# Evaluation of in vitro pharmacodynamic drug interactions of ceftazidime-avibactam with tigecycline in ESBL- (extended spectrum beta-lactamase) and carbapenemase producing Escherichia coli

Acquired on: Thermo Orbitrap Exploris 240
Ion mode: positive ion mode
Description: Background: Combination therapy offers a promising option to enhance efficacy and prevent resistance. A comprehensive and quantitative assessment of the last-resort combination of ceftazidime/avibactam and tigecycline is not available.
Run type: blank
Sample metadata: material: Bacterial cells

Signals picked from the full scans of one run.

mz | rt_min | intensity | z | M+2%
151.086 | 7.28 | 4.5e4 | - | -
166.615 | 7.28 | 4.2e4 | - | -
114.128 | 7.28 | 3.9e4 | - | -
294.181 | 7.28 | 3.5e4 | - | -
200.111 | 7.28 | 3.3e4 | - | -
212.111 | 7.28 | 3.3e4 | - | -
398.237 | 7.28 | 3.2e4 | - | -
74.096 | 7.30 | 6.8e5 | - | -
257.233 | 7.30 | 1.2e5 | - | -
181.097 | 7.31 | 1.1e5 | - | -
116.054 | 7.31 | 5.1e4 | - | -
166.097 | 7.31 | 3.7e4 | - | -
236.139 | 7.31 | 3.3e4 | - | -
300.191 | 7.31 | 3.3e4 | - | -
218.158 | 7.33 | 5.7e4 | - | -
186.112 | 7.33 | 3.5e4 | - | -
132.065 | 7.34 | 1.6e6 | - | -
140.070 | 7.34 | 3.8e4 | - | -
80.948 | 7.34 | 3.6e4 | - | -
319.171 | 7.36 | 6.3e4 | - | -
124.087 | 7.36 | 5.9e4 | - | -
179.118 | 7.36 | 4.4e4 | - | -
90.055 | 7.39 | 1.5e6 | - | -
74.096 | 7.39 | 6.4e5 | - | -
247.108 | 7.39 | 1.1e5 | - | -
701.409 | 7.39 | 6.0e4 | - | -
335.145 | 7.39 | 5.1e4 | - | -
424.363 | 7.39 | 4.7e4 | - | -
135.027 | 7.39 | 3.6e4 | - | -
263.082 | 7.40 | 7.1e5 | - | -
166.114 | 7.40 | 2.3e5 | - | -
164.128 | 7.40 | 3.3e4 | - | -
156.042 | 7.42 | 2.5e5 | - | -
247.048 | 7.42 | 4.9e4 | - | -
604.525 | 7.42 | 3.4e4 | - | -
132.065 | 7.43 | 1.4e6 | - | -
121.065 | 7.43 | 9.6e4 | - | -
233.078 | 7.43 | 9.5e4 | - | -
280.818 | 7.43 | 5.8e4 | - | -
473.251 | 7.45 | 2.2e5 | 1 | -
526.757 | 7.45 | 9.3e4 | - | -
442.796 | 7.45 | 7.2e4 | - | -
277.104 | 7.45 | 5.0e4 | - | -
694.679 | 7.45 | 4.6e4 | - | -
448.741 | 7.45 | 3.6e4 | - | -
778.640 | 7.45 | 3.4e4 | - | -
276.871 | 7.45 | 3.3e4 | - | -
195.087 | 7.45 | 3.2e4 | - | -
321.131 | 7.47 | 4.3e4 | - | -
796.612 | 7.48 | 1.3e5 | - | -
880.573 | 7.48 | 7.7e4 | - | -
798.610 | 7.48 | 4.3e4 | - | -
219.977 | 7.48 | 4.2e4 | - | -
630.688 | 7.48 | 4.1e4 | - | -
290.847 | 7.50 | 1.6e6 | 1 | 31
206.886 | 7.50 | 1.3e6 | - | -
542.731 | 7.50 | 6.9e5 | 1 | 48
458.770 | 7.50 | 5.2e5 | 1 | 41
124.922 | 7.50 | 3.5e5 | - | -
208.884 | 7.50 | 2.7e5 | - | -
710.653 | 7.50 | 2.3e5 | - | -
626.692 | 7.50 | 2.2e5 | - | -
794.614 | 7.50 | 1.7e5 | - | -
628.690 | 7.50 | 1.4e5 | - | -
205.961 | 7.50 | 1.2e5 | - | -
295.105 | 7.50 | 1.2e5 | - | -
374.808 | 7.50 | 9.5e4 | - | -
878.575 | 7.50 | 8.4e4 | - | -
191.982 | 7.50 | 5.3e4 | - | -
610.718 | 7.50 | 5.2e4 | - | -
462.766 | 7.50 | 4.7e4 | - | -
712.651 | 7.51 | 1.6e5 | - | -
281.089 | 7.51 | 7.6e4 | - | -
546.727 | 7.51 | 7.4e4 | - | -
294.843 | 7.51 | 5.6e4 | - | -
714.649 | 7.51 | 5.0e4 | - | -
267.110 | 7.51 | 3.6e4 | - | -
415.281 | 7.51 | 3.4e4 | - | -
122.079 | 7.53 | 2.4e5 | - | -
532.702 | 7.53 | 5.8e4 | - | -
132.098 | 7.53 | 4.6e4 | - | -
117.074 | 7.54 | 8.7e5 | - | -
274.873 | 7.54 | 1.1e5 | - | -
534.700 | 7.54 | 4.6e4 | - | -
528.755 | 7.54 | 4.3e4 | - | -
84.081 | 7.56 | 2.5e5 | - | -
70.066 | 7.56 | 6.9e4 | - | -
603.522 | 7.56 | 6.6e4 | 1 | -
114.893 | 7.56 | 3.6e4 | - | -
112.896 | 7.57 | 1.2e5 | - | -
435.081 | 7.57 | 6.6e4 | - | -
72.081 | 7.59 | 1.8e6 | - | -
132.065 | 7.59 | 1.4e6 | - | -
351.119 | 7.59 | 1.8e5 | - | -
198.064 | 7.59 | 9.8e4 | - | -
575.490 | 7.59 | 8.2e4 | 1 | -
271.129 | 7.59 | 4.2e4 | - | -
256.177 | 7.59 | 4.1e4 | - | -
116.090 | 7.59 | 3.9e4 | - | -
264.844 | 7.60 | 3.8e4 | - | -
353.117 | 7.60 | 3.2e4 | - | -
119.118 | 7.62 | 6.0e4 | - | -
341.169 | 7.62 | 4.7e4 | - | -
179.093 | 7.62 | 3.7e4 | - | -
322.127 | 7.62 | 3.6e4 | - | -
116.068 | 7.64 | 1.9e5 | - | -
98.060 | 7.64 | 1.5e5 | - | -
419.106 | 7.64 | 4.4e4 | - | -
275.106 | 7.64 | 4.4e4 | - | -
132.065 | 7.65 | 1.4e6 | - | -
106.050 | 7.65 | 4.7e5 | - | -
335.145 | 7.65 | 1.7e5 | - | -
701.408 | 7.65 | 8.3e4 | 1 | -
647.301 | 7.65 | 7.2e4 | - | -
178.122 | 7.65 | 4.1e4 | - | -
261.127 | 7.65 | 3.7e4 | - | -
345.257 | 7.65 | 3.4e4 | - | -
377.258 | 7.65 | 3.3e4 | - | -
328.195 | 7.65 | 3.3e4 | - | -
123.087 | 7.65 | 3.2e4 | - | -
263.082 | 7.67 | 1.6e6 | 1 | 6
84.081 | 7.67 | 2.7e5 | - | -
247.108 | 7.67 | 1.6e5 | - | -
204.226 | 7.67 | 9.5e4 | - | -
220.137 | 7.67 | 7.2e4 | - | -
319.171 | 7.67 | 6.0e4 | - | -
68.049 | 7.67 | 4.5e4 | - | -
313.163 | 7.68 | 6.2e5 | 1 | 6
297.189 | 7.68 | 3.8e5 | 1 | -
212.842 | 7.68 | 5.9e4 | - | -
289.223 | 7.68 | 4.8e4 | - | -
96.044 | 7.68 | 3.9e4 | - | -
325.195 | 7.68 | 3.6e4 | - | -
160.181 | 7.68 | 3.5e4 | - | -
72.081 | 7.70 | 1.7e6 | - | -
123.084 | 7.70 | 5.4e5 | - | -
166.113 | 7.70 | 4.1e5 | 2 | -
331.220 | 7.70 | 1.9e5 | - | -
225.127 | 7.70 | 1.2e5 | - | -
196.868 | 7.70 | 8.5e4 | - | -
684.202 | 7.70 | 4.1e4 | - | -
129.138 | 7.70 | 4.0e4 | - | -
203.223 | 7.71 | 1.0e6 | - | -
303.214 | 7.71 | 5.8e5 | 1 | -
499.327 | 7.71 | 1.7e5 | - | -
257.197 | 7.71 | 7.5e4 | - | -
180.894 | 7.71 | 7.4e4 | - | -
89.042 | 7.71 | 6.0e4 | - | -
206.025 | 7.71 | 4.6e4 | - | -
106.068 | 7.71 | 4.5e4 | - | -
276.155 | 7.71 | 4.1e4 | - | -
132.065 | 7.73 | 1.5e6 | - | -
284.171 | 7.73 | 3.3e5 | 1 | -
376.255 | 7.73 | 1.6e5 | - | -
175.119 | 7.73 | 1.3e5 | - | -
89.071 | 7.73 | 4.3e4 | - | -
166.114 | 7.74 | 3.9e5 | - | -
269.161 | 7.74 | 1.2e5 | - | -
148.077 | 7.74 | 5.6e4 | - | -
269.149 | 7.74 | 4.2e4 | - | -
167.081 | 7.76 | 4.3e4 | - | -
75.100 | 7.76 | 3.7e4 | - | -
212.103 | 7.76 | 3.2e4 | - | -
104.070 | 7.77 | 1.2e6 | - | -
212.106 | 7.77 | 1.9e5 | - | -
105.070 | 7.77 | 1.5e5 | - | -
154.097 | 7.77 | 3.8e4 | - | -
141.066 | 7.77 | 3.7e4 | - | -
411.131 | 7.77 | 3.7e4 | - | -
367.201 | 7.77 | 3.7e4 | - | -
316.817 | 7.77 | 3.6e4 | - | -
160.108 | 7.77 | 3.3e4 | - | -
61.011 | 7.77 | 3.3e4 | - | -
310.809 | 7.77 | 3.2e4 | - | -
398.811 | 7.79 | 7.1e4 | - | -
164.920 | 7.79 | 3.9e4 | - | -
113.107 | 7.79 | 3.5e4 | - | -
194.117 | 7.81 | 2.4e5 | - | -
283.132 | 7.81 | 1.2e5 | - | -
181.097 | 7.81 | 1.1e5 | - | -
266.105 | 7.81 | 4.3e4 | - | -
144.982 | 7.81 | 3.8e4 | - | -
430.759 | 7.81 | 3.6e4 | - | -
484.779 | 7.81 | 3.3e4 | - | -
74.060 | 7.82 | 6.5e5 | - | -
294.835 | 7.82 | 1.0e5 | - | -
414.785 | 7.82 | 9.9e4 | - | -
88.076 | 7.82 | 6.8e4 | - | -
444.264 | 7.82 | 4.5e4 | - | -
275.143 | 7.82 | 3.5e4 | - | -
72.081 | 7.84 | 1.7e6 | - | -
158.912 | 7.84 | 1.5e5 | - | -
117.067 | 7.84 | 8.9e4 | - | -
95.060 | 7.84 | 4.8e4 | - | -
285.217 | 7.84 | 4.8e4 | - | -
438.379 | 7.84 | 4.8e4 | - | -
122.063 | 7.84 | 3.9e4 | - | -
210.112 | 7.85 | 1.1e5 | - | -
537.535 | 7.85 | 9.0e4 | - | -
174.886 | 7.85 | 8.5e4 | - | -
